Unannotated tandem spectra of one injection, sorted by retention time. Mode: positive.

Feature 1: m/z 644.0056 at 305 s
85.0285; 5,
177.1126; 6,
188.1093; 7,
194.0358; 7,
205.0208; 8,
217.0360; 7,
219.9569; 5,
237.9608; 5,
258.1504; 8,
262.9929; 6,
301.1626; 7,
314.7899; 8,
382.9244; 8,
384.2440; 8,
402.9684; 7,
413.0324; 8,
431.4744; 6,
457.6912; 10,
472.9920; 6,
489.0041; 6,
496.0289; 5,
503.1151; 5,
508.8701; 6,
512.6547; 6,
521.9996; 5,
530.0346; 7,
552.1371; 6,
598.2587; 6,
602.0212; 10,
624.7963; 6,
636.9364; 7,
639.4710; 10,
640.9918; 15,
641.5544; 6,
641.8453; 9,
644.0108; 100

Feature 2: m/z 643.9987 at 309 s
154.9379; 13,
186.0688; 7,
188.9165; 7,
205.0509; 7,
211.1134; 6,
213.0462; 7,
215.1128; 9,
228.0512; 10,
236.1337; 10,
246.9113; 7,
284.2832; 9,
288.1461; 8,
301.1143; 7,
301.1657; 7,
316.0040; 7,
350.1866; 11,
395.3153; 11,
417.0017; 7,
420.1950; 8,
454.1725; 7,
461.2020; 8,
474.4447; 9,
486.9955; 7,
493.8967; 11,
495.5886; 9,
529.1191; 7,
562.2263; 9,
575.8524; 8,
579.1488; 6,
582.6227; 11,
594.6273; 7,
601.9517; 7,
602.0223; 9,
622.0396; 8,
626.3015; 7,
644.0080; 100

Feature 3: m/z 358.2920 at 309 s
83.0842; 39,
85.0300; 65,
93.0689; 41,
99.1191; 30,
107.0908; 27,
121.1028; 61,
123.0596; 38,
127.0782; 28,
132.0935; 42,
133.0693; 42,
135.1181; 74,
147.1197; 57,
151.1136; 36,
159.1135; 99,
161.1342; 27,
163.0848; 35,
163.1449; 33,
171.1090; 41,
174.9982; 30,
175.1462; 27,
177.1275; 27,
177.1683; 30,
178.1037; 30,
181.1247; 28,
187.1480; 60,
189.1612; 43,
201.1658; 80,
215.2049; 28,
233.1520; 32,
239.1864; 29,
243.2089; 33,
247.1684; 100,
316.7285; 34,
327.0464; 35,
339.2835; 79,
349.6914; 32

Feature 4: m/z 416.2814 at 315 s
109.1031; 30,
120.0866; 23,
127.1112; 21,
135.0040; 22,
135.0696; 34,
136.1198; 24,
137.1362; 21,
164.0998; 37,
173.1249; 28,
175.1511; 43,
182.1291; 29,
187.1519; 26,
189.1675; 29,
197.9880; 32,
201.1705; 44,
211.2001; 32,
220.1247; 38,
221.0784; 22,
222.1557; 23,
223.0036; 31,
229.2031; 30,
254.2033; 32,
275.2005; 23,
281.2238; 29,
283.1026; 50,
315.2190; 22,
316.2253; 27,
340.2627; 22,
357.2754; 100,
358.2913; 42,
365.3495; 50,
369.1302; 37,
374.9416; 23,
383.3185; 46,
403.0901; 36,
414.3358; 30

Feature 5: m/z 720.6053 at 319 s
111.9369; 6,
125.0016; 10,
132.9263; 6,
184.0731; 100,
185.0777; 22,
208.9619; 5,
220.0606; 5,
239.0161; 6,
245.0119; 8,
245.0368; 6,
314.0304; 8,
326.9409; 5,
352.8409; 6,
357.1192; 5,
386.0959; 8,
392.1634; 5,
394.8973; 5,
406.3060; 7,
412.7462; 5,
442.2248; 5,
449.0767; 8,
501.6610; 7,
509.1827; 6,
521.8377; 6,
523.1322; 6,
538.2722; 6,
543.0013; 5,
550.5123; 6,
553.2866; 6,
597.3489; 5,
603.0976; 5,
612.2993; 5,
612.5644; 6,
663.7507; 6,
678.1023; 7,
718.5792; 9

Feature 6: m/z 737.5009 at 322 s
104.1093; 8,
120.0799; 15,
127.0403; 10,
184.0738; 10,
184.0979; 10,
188.1343; 8,
204.0994; 8,
209.0164; 12,
229.1957; 9,
243.0156; 10,
257.0736; 8,
271.2488; 9,
335.1276; 8,
353.0414; 8,
370.2017; 8,
399.1084; 9,
429.2381; 8,
495.2423; 9,
497.2181; 9,
499.2126; 9,
541.0112; 10,
559.2902; 11,
563.2594; 8,
581.2020; 11,
584.0909; 12,
584.8004; 11,
604.0750; 9,
617.3399; 9,
622.0348; 15,
630.6440; 8,
643.1912; 12,
654.1088; 9,
693.9527; 8,
713.9545; 9,
734.5750; 13,
737.5056; 100

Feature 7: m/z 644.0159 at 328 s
109.0507; 44,
127.0378; 69,
130.9912; 39,
191.0520; 39,
206.0994; 54,
208.0421; 41,
216.0904; 70,
234.9837; 72,
274.0682; 52,
301.9992; 50,
320.0792; 52,
337.0967; 41,
353.0078; 41,
373.2128; 44,
397.2043; 48,
398.6543; 46,
424.7015; 54,
477.1512; 61,
483.7890; 41,
495.9951; 41,
505.0615; 41,
539.2979; 52,
545.1458; 50,
555.2560; 44,
559.2713; 44,
561.1997; 39,
570.9948; 100,
583.2542; 63,
586.2357; 52,
590.0574; 46,
616.3104; 41,
617.8185; 41,
626.3364; 48,
640.1791; 46,
641.0027; 87,
641.3007; 56

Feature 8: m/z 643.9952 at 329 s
87.0813; 65,
106.0409; 100,
136.0100; 73,
142.0890; 60,
149.0622; 58,
176.0567; 75,
197.1304; 62,
208.1067; 77,
213.0451; 85,
222.0748; 80,
267.1361; 60,
290.9884; 70,
329.0542; 70,
338.0127; 93,
413.1473; 85,
418.1420; 60,
453.7681; 90,
460.3133; 75,
474.9738; 60,
477.1444; 80,
482.7333; 77,
499.0626; 62,
507.0275; 58,
516.8603; 75,
522.8666; 65,
532.1522; 70,
538.3467; 75,
540.5132; 68,
557.2576; 60,
557.3051; 82,
565.9977; 100,
584.1335; 60,
599.3057; 62,
622.3895; 68,
640.9869; 70,
641.5090; 80

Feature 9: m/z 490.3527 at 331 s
95.0840; 6,
115.9606; 7,
131.0815; 7,
142.0787; 6,
149.0980; 7,
155.0574; 8,
162.1098; 6,
165.0904; 7,
169.0684; 11,
197.0047; 7,
261.0238; 7,
267.1543; 7,
285.0611; 8,
291.0215; 13,
295.0256; 8,
300.9080; 9,
310.8074; 6,
375.1289; 7,
383.1637; 8,
392.7740; 6,
398.9901; 7,
409.0546; 6,
410.1589; 7,
411.1498; 7,
415.2492; 6,
419.1750; 22,
442.1945; 14,
444.2620; 9,
452.0432; 6,
452.8850; 6,
466.7520; 9,
467.0891; 8,
487.2899; 30,
488.2257; 18,
488.2910; 13,
490.3485; 100

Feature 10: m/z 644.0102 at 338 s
81.0724; 13,
136.9224; 27,
138.9196; 10,
149.1280; 8,
154.9345; 38,
172.9452; 32,
175.1463; 9,
190.9564; 29,
192.9503; 8,
195.9530; 12,
213.9707; 27,
228.1802; 8,
231.9779; 9,
236.9886; 8,
248.9212; 9,
259.1337; 8,
332.2421; 8,
502.2953; 10,
521.2610; 11,
539.2690; 54,
540.2854; 9,
557.2816; 83,
558.2817; 32,
559.2786; 14,
580.2956; 10,
587.0736; 9,
593.3045; 12,
594.3117; 15,
598.3137; 22,
602.1696; 10,
611.0201; 8,
616.3110; 12,
621.3334; 22,
622.0188; 10,
640.2756; 14,
644.0114; 100

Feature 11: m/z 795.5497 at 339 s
122.9890; 3,
125.0024; 3,
132.0037; 3,
142.9369; 5,
184.0724; 27,
214.1163; 3,
228.0502; 3,
295.1073; 3,
330.1468; 3,
347.1765; 3,
387.9835; 3,
410.9238; 3,
411.1452; 5,
431.9816; 3,
439.2677; 3,
495.2220; 4,
502.9824; 3,
507.1584; 3,
516.1100; 3,
537.0065; 3,
549.1999; 3,
571.2351; 3,
607.9471; 4,
686.2422; 3,
686.5755; 3,
716.5497; 3,
721.1661; 3,
729.9355; 3,
746.5225; 3,
749.9105; 4,
773.2404; 3,
773.4343; 3,
775.5302; 3,
787.8665; 3,
792.0222; 4,
795.5481; 100

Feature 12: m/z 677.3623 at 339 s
117.0562; 6,
131.1200; 6,
169.0277; 6,
187.0743; 6,
226.0148; 8,
244.8952; 5,
263.0498; 6,
268.9573; 5,
272.9164; 5,
299.3419; 9,
304.9912; 6,
313.2745; 6,
334.9171; 7,
350.1954; 6,
354.9577; 6,
377.2672; 8,
400.9808; 5,
406.1783; 10,
416.9460; 5,
426.2762; 6,
443.1314; 5,
467.6747; 6,
481.7449; 5,
515.3309; 16,
523.7495; 8,
537.5317; 5,
573.0050; 7,
594.1345; 6,
618.6099; 5,
646.3250; 6,
650.9703; 7,
657.3925; 6,
669.3228; 5,
671.2900; 6,
675.0756; 5,
677.3723; 100

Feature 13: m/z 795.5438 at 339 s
115.0781; 2,
134.9942; 2,
136.0962; 3,
177.0169; 2,
184.0752; 16,
185.0810; 2,
227.1628; 3,
275.1188; 2,
283.9892; 2,
292.9194; 2,
301.1342; 2,
301.1566; 2,
309.9471; 2,
318.8460; 2,
337.2578; 2,
339.2917; 3,
368.0572; 2,
386.1419; 2,
423.1830; 2,
426.9919; 2,
433.2535; 2,
475.2088; 2,
485.1991; 3,
490.8552; 2,
532.1351; 2,
591.2467; 2,
592.3315; 2,
614.8593; 2,
649.6492; 2,
653.1735; 2,
659.3661; 2,
702.6379; 2,
729.9297; 2,
735.2218; 2,
755.0207; 2,
795.5411; 100

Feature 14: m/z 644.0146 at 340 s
122.0612; 12,
138.9196; 10,
141.0101; 11,
154.0892; 10,
154.9302; 12,
161.1319; 10,
172.9426; 23,
190.9514; 25,
195.9605; 18,
213.9675; 15,
236.9913; 11,
274.0649; 10,
286.9402; 12,
300.7388; 32,
310.6654; 12,
319.1882; 10,
330.1020; 10,
368.3427; 11,
473.1927; 10,
521.2511; 22,
521.8144; 12,
522.2559; 17,
539.2714; 52,
540.2720; 27,
557.1388; 19,
557.2067; 12,
557.2848; 100,
558.2792; 32,
562.2770; 11,
593.3278; 20,
594.3151; 15,
595.9293; 10,
598.3099; 11,
616.3318; 12,
617.3203; 11,
644.0112; 68

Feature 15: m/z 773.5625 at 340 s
99.0807; 6,
104.1074; 9,
117.0915; 30,
142.9341; 6,
157.1208; 5,
175.1313; 37,
184.0732; 100,
185.0778; 15,
212.9238; 6,
233.1760; 13,
234.1723; 6,
238.8575; 7,
261.0138; 5,
284.0951; 6,
291.2177; 20,
300.1035; 5,
304.9335; 5,
339.2877; 6,
340.2879; 6,
381.1833; 5,
387.2892; 5,
407.3208; 5,
439.0247; 5,
498.5086; 6,
571.1021; 5,
619.1794; 5,
625.0504; 6,
629.5435; 7,
630.8691; 9,
700.4972; 6,
708.0199; 5,
715.0875; 5,
738.9375; 5,
752.3120; 5,
756.0507; 6,
770.5880; 11

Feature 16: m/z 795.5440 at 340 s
121.1021; 2,
142.1267; 2,
159.1001; 1,
164.1322; 1,
182.1541; 1,
184.0744; 13,
244.8512; 2,
275.9031; 2,
288.9159; 1,
291.1138; 1,
345.1278; 1,
431.1210; 2,
478.2997; 2,
493.1537; 2,
521.2498; 1,
543.3243; 2,
618.2057; 1,
629.1060; 1,
652.1536; 1,
654.5398; 1,
655.0697; 2,
662.9599; 2,
663.4009; 2,
684.9543; 2,
714.2119; 1,
718.8218; 1,
729.0389; 2,
729.9182; 3,
730.9335; 2,
731.9233; 2,
739.4243; 2,
761.5735; 2,
773.0223; 2,
779.9991; 2,
792.5527; 2,
795.5438; 100

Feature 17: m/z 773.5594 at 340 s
117.0926; 15,
118.0926; 9,
124.9960; 10,
140.0186; 7,
141.0732; 7,
159.1141; 7,
170.0973; 7,
175.1311; 29,
184.0710; 100,
201.8911; 6,
204.1426; 6,
219.1054; 6,
233.1736; 11,
266.9594; 7,
282.2859; 7,
331.0146; 7,
365.0750; 8,
366.0399; 8,
372.0488; 6,
372.1648; 6,
389.2031; 8,
393.2951; 7,
459.3026; 6,
465.3401; 5,
466.3135; 6,
489.2317; 6,
491.1063; 6,
541.1620; 7,
608.8586; 8,
631.5582; 7,
631.8399; 6,
691.0130; 7,
744.7651; 8,
770.5826; 11,
770.6195; 12,
773.5532; 15

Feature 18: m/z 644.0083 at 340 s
136.9170; 16,
150.0235; 8,
154.9319; 49,
172.9463; 31,
187.2233; 9,
190.9554; 28,
195.9250; 11,
195.9583; 17,
213.9246; 9,
213.9683; 25,
232.9946; 8,
236.9883; 16,
285.0375; 9,
343.1674; 8,
349.1547; 12,
521.2599; 8,
536.7715; 8,
539.2764; 59,
540.2701; 20,
557.2773; 54,
558.2812; 23,
559.2859; 27,
580.2972; 19,
593.2949; 13,
595.2874; 9,
598.0476; 8,
598.3212; 26,
599.3101; 27,
600.3256; 11,
606.0914; 8,
617.3253; 10,
618.1877; 8,
621.3232; 12,
621.3510; 13,
640.9951; 16,
644.0100; 100

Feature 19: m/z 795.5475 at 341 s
133.0249; 2,
142.9373; 2,
146.9836; 2,
162.0909; 2,
167.9780; 2,
173.0307; 2,
184.0746; 13,
192.8912; 2,
195.1132; 2,
210.9318; 2,
211.0266; 3,
232.9045; 2,
285.1206; 2,
367.3259; 2,
368.8048; 2,
457.5357; 2,
465.3635; 2,
465.5260; 3,
501.2060; 2,
545.0228; 2,
548.3068; 2,
586.1812; 2,
592.2812; 2,
621.8647; 2,
668.2828; 2,
686.3552; 2,
727.2508; 2,
739.0255; 2,
752.9331; 2,
765.2473; 2,
791.5323; 2,
792.0562; 2,
792.5866; 2,
793.2766; 2,
793.5804; 2,
795.5476; 100

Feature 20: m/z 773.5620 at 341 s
95.0868; 5,
117.0927; 17,
118.0912; 6,
124.9980; 6,
146.0028; 6,
155.1474; 7,
159.0250; 8,
175.1334; 35,
184.0746; 100,
185.0798; 7,
233.1770; 24,
289.0796; 6,
291.2248; 8,
319.2250; 7,
350.8698; 5,
351.0378; 5,
358.7181; 8,
366.9459; 7,
367.7588; 5,
407.2782; 7,
417.0659; 5,
417.1378; 5,
424.0714; 5,
464.2231; 5,
522.2279; 5,
577.2692; 7,
622.0344; 6,
632.5725; 5,
692.9846; 7,
725.1132; 7,
742.4969; 5,
770.3945; 6,
770.5143; 5,
770.6029; 5,
771.0518; 6,
773.5615; 8

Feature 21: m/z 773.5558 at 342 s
117.0921; 7,
156.0813; 5,
175.1321; 7,
184.0741; 100,
233.1777; 14,
234.1824; 4,
339.2239; 4,
500.7375; 6,
515.2554; 4,
769.9821; 5,
773.5579; 9

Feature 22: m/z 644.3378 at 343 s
117.0195; 8,
117.0739; 10,
136.9236; 15,
154.9320; 31,
172.9430; 31,
190.9508; 48,
195.9628; 9,
199.9740; 9,
213.9691; 35,
222.8809; 19,
248.8374; 10,
313.2811; 15,
457.3003; 10,
484.8773; 11,
521.2728; 12,
539.2003; 17,
539.2762; 100,
540.2726; 11,
541.2979; 9,
557.2800; 69,
558.2896; 29,
562.2889; 10,
573.0040; 11,
575.2879; 10,
580.2922; 19,
581.3084; 14,
593.3118; 9,
594.3041; 14,
598.3123; 41,
599.3232; 9,
616.3201; 27,
617.3138; 10,
621.3195; 12,
622.3387; 15,
639.3184; 10,
642.3657; 10

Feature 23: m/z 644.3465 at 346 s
136.9195; 21,
142.9367; 8,
154.9304; 7,
172.9420; 28,
176.9303; 9,
190.9539; 18,
195.9585; 17,
213.1638; 8,
213.9681; 20,
236.9851; 8,
273.7756; 7,
275.2373; 7,
309.3361; 7,
317.0654; 8,
422.9449; 8,
521.2654; 19,
521.3527; 7,
539.2675; 43,
540.2689; 28,
541.2659; 7,
541.3575; 7,
557.2787; 100,
558.2847; 23,
559.2861; 9,
559.3397; 8,
575.3378; 7,
580.3007; 27,
586.1918; 8,
593.2896; 14,
598.3032; 10,
599.3223; 8,
600.3195; 7,
616.3251; 7,
621.3372; 10,
623.2975; 9,
644.3397; 7

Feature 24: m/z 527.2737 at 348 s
106.0482; 8,
109.1000; 6,
142.9375; 100,
160.9506; 26,
161.1102; 8,
173.0204; 6,
182.0964; 8,
184.0795; 6,
186.0149; 7,
192.0646; 6,
264.9971; 6,
266.2563; 6,
314.2818; 7,
336.9914; 7,
339.2929; 12,
340.2933; 9,
341.3040; 43,
342.1381; 7,
342.3166; 8,
343.3188; 7,
352.2874; 6,
354.3053; 10,
380.7484; 11,
387.2853; 9,
388.2255; 8,
389.1992; 6,
389.3040; 9,
423.2688; 6,
428.9630; 8,
477.0015; 7,
498.0150; 9,
506.3541; 8,
507.2331; 7,
508.2985; 11,
511.3203; 6,
527.2734; 20

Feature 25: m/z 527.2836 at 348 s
86.0977; 5,
97.1015; 10,
104.1126; 4,
106.0522; 19,
122.0235; 5,
142.9394; 100,
143.0385; 5,
144.9312; 8,
160.9519; 7,
173.0188; 6,
184.0769; 6,
188.8154; 6,
204.1833; 6,
216.0082; 4,
313.2709; 6,
325.1588; 5,
340.3025; 10,
340.9161; 4,
341.3051; 24,
342.3112; 5,
344.2159; 4,
353.3091; 8,
367.3387; 5,
389.2955; 4,
398.1142; 5,
415.2231; 4,
421.2722; 10,
462.5631; 6,
510.3195; 13,
517.3275; 5,
524.3519; 5,
527.2845; 10

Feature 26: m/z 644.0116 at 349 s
135.1170; 9,
136.9211; 34,
154.9287; 15,
172.9434; 46,
177.9100; 8,
190.9524; 32,
195.9608; 10,
213.9691; 13,
214.9668; 8,
225.0183; 8,
304.8783; 8,
311.0721; 8,
317.0646; 8,
459.3329; 14,
459.9732; 8,
509.4764; 8,
521.2581; 13,
539.2693; 100,
540.2756; 23,
541.2756; 11,
553.3369; 9,
557.2829; 96,
558.2847; 49,
575.2941; 10,
580.2934; 21,
593.3174; 8,
594.2735; 8,
598.3191; 27,
599.3094; 12,
603.3075; 9,
615.2621; 8,
616.3284; 26,
621.3326; 15,
623.5229; 8,
629.3304; 11,
644.0084; 84

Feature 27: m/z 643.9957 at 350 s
136.9214; 22,
147.1132; 14,
154.9317; 53,
170.9957; 13,
172.9425; 15,
173.1363; 11,
179.1826; 11,
190.9550; 58,
195.9597; 20,
206.9986; 11,
213.9825; 23,
237.9845; 11,
270.0656; 13,
313.0887; 12,
339.9127; 11,
358.1186; 16,
401.1395; 11,
433.7704; 11,
489.0100; 11,
501.3168; 11,
513.2207; 12,
521.2503; 12,
539.2700; 81,
540.2742; 14,
542.2661; 11,
557.2822; 100,
558.2850; 28,
559.2689; 13,
580.2944; 16,
581.2960; 16,
593.2877; 12,
598.3082; 66,
599.3206; 22,
599.5261; 11,
616.3269; 32,
621.3163; 17

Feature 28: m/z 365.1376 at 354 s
121.0966; 12,
132.0093; 6,
197.0190; 11,
203.8847; 5,
294.1552; 8,
310.7123; 10,
313.1598; 5,
315.0567; 6,
335.3466; 11,
337.2040; 5,
363.2229; 7,
365.1383; 100

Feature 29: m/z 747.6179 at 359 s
184.0739; 100,
605.5510; 11,
606.5550; 4,
747.6105; 14

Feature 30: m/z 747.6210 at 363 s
184.0736; 100,
185.0742; 8,
605.5562; 12,
606.5551; 4,
744.5898; 7,
747.6168; 10

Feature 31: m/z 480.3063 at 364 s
84.9627; 7,
103.0727; 8,
119.0091; 8,
135.9975; 10,
145.0620; 7,
155.0133; 18,
167.9736; 7,
167.9904; 7,
185.0144; 10,
191.1789; 7,
199.1454; 8,
204.0260; 10,
206.0680; 8,
219.0815; 7,
225.9525; 8,
242.1604; 9,
280.2487; 8,
285.2468; 8,
291.2207; 7,
308.3044; 9,
311.1894; 8,
316.2247; 8,
329.1746; 10,
339.1725; 7,
339.2937; 100,
340.2910; 27,
361.8455; 8,
364.1572; 8,
382.3233; 10,
390.9739; 7,
408.7167; 8,
443.3596; 7,
458.5263; 7,
462.3013; 34,
463.2973; 12,
477.2526; 12

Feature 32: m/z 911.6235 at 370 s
93.0379; 5,
104.1076; 10,
173.0179; 5,
180.9885; 3,
184.0733; 4,
250.9646; 4,
262.2504; 4,
283.0006; 4,
324.1393; 6,
345.1970; 4,
440.6629; 4,
445.1964; 3,
457.2080; 4,
501.8328; 4,
502.3353; 4,
525.8083; 4,
534.3871; 3,
539.7791; 4,
543.2682; 4,
546.0159; 4,
552.2787; 5,
578.8178; 5,
590.3083; 4,
628.1010; 4,
756.8870; 6,
762.2005; 4,
767.0579; 4,
821.5521; 4,
832.8931; 4,
836.9772; 4,
866.2320; 4,
907.7319; 4,
908.4791; 5,
908.6778; 5,
909.4873; 4,
911.6281; 100

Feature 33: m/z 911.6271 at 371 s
120.0818; 4,
212.9923; 4,
248.9671; 3,
261.1571; 4,
283.0153; 3,
285.2471; 4,
286.0172; 5,
307.9292; 3,
353.1881; 3,
353.6864; 4,
364.1313; 3,
379.2108; 3,
402.1987; 5,
417.1467; 3,
465.1273; 3,
465.3593; 3,
481.1222; 4,
518.3087; 4,
546.7876; 5,
607.1611; 4,
641.2383; 3,
651.5497; 3,
724.9226; 3,
732.3289; 4,
740.8512; 3,
743.7518; 5,
749.5284; 3,
759.8745; 5,
794.6077; 3,
811.7358; 4,
840.7573; 4,
855.5937; 3,
908.5531; 5,
908.6936; 4,
909.5490; 9,
911.6287; 100

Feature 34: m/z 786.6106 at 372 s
184.0735; 100,
185.0754; 10,
786.6029; 34

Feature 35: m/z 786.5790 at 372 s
124.9998; 6,
184.0743; 100,
185.0785; 5

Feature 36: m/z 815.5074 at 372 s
86.0956; 9,
125.0011; 4,
127.0530; 5,
132.9228; 4,
138.0577; 4,
150.0146; 4,
184.0744; 100,
185.0764; 5,
187.0741; 6,
204.1889; 5,
252.2556; 5,
262.0171; 6,
292.0986; 6,
313.1102; 5,
341.1526; 4,
404.2175; 4,
426.9970; 5,
439.2693; 5,
453.0397; 4,
494.3105; 4,
518.1351; 4,
552.5392; 5,
630.6116; 5,
666.1358; 4,
771.0675; 5,
781.5256; 4,
796.2499; 4,
800.2145; 5,
812.6205; 29,
813.3954; 5,
813.5884; 7

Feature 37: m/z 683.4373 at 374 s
140.0769; 3,
178.8882; 3,
184.0522; 5,
185.0765; 4,
211.0805; 3,
211.9309; 3,
215.0920; 3,
216.9748; 4,
230.9214; 4,
241.0399; 5,
287.1947; 4,
331.1733; 3,
361.9360; 3,
373.0249; 3,
378.8917; 3,
413.9798; 3,
423.1697; 3,
435.1072; 3,
528.1673; 3,
535.2999; 4,
572.0963; 3,
580.9846; 5,
596.4439; 3,
603.5338; 3,
607.5172; 5,
615.7737; 3,
620.0665; 3,
622.9559; 3,
649.3660; 3,
650.9993; 3,
662.9111; 4,
665.7672; 5,
680.3773; 5,
681.2678; 3,
681.3569; 3,
683.4352; 100

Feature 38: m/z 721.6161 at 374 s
184.0734; 100,
185.0773; 5

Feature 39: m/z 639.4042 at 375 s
138.0930; 3,
141.0513; 3,
182.0973; 3,
191.1570; 6,
197.9936; 4,
202.1069; 4,
214.1169; 3,
219.0539; 3,
227.1136; 4,
247.0730; 4,
253.0405; 4,
266.9665; 4,
298.0513; 4,
314.0341; 3,
335.2249; 5,
337.1040; 4,
347.1580; 3,
363.0105; 4,
366.1535; 3,
383.3163; 3,
407.2321; 4,
457.3850; 4,
487.2200; 3,
513.2721; 3,
520.2272; 3,
526.7974; 3,
540.3638; 4,
553.3029; 5,
553.9827; 3,
555.1381; 4,
609.2841; 3,
619.3837; 3,
620.2793; 4,
634.9857; 3,
636.4259; 6,
639.4060; 100

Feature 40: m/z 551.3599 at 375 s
93.0708; 5,
192.9546; 5,
207.9963; 5,
210.8969; 5,
214.9607; 5,
222.1828; 4,
235.0412; 5,
249.2279; 5,
271.1106; 10,
296.0899; 5,
379.1932; 5,
396.3094; 5,
411.9922; 6,
413.0332; 6,
418.1589; 5,
421.2305; 8,
421.4828; 6,
437.2185; 6,
447.2455; 5,
453.2165; 7,
453.4382; 9,
465.1852; 4,
474.6782; 6,
481.6700; 7,
492.1470; 4,
494.0398; 10,
509.2564; 5,
513.3035; 5,
515.9332; 5,
517.4456; 4,
521.3185; 4,
529.2194; 8,
548.0304; 6,
548.3087; 16,
549.2957; 5,
551.3585; 100

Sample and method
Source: Homo sapiens
Instrument: impact
Method: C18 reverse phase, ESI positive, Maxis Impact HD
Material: feces
Extract: ethanol-water (9:1)
Clinical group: healthy
Time: day 24
Data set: Malawi Legume Study
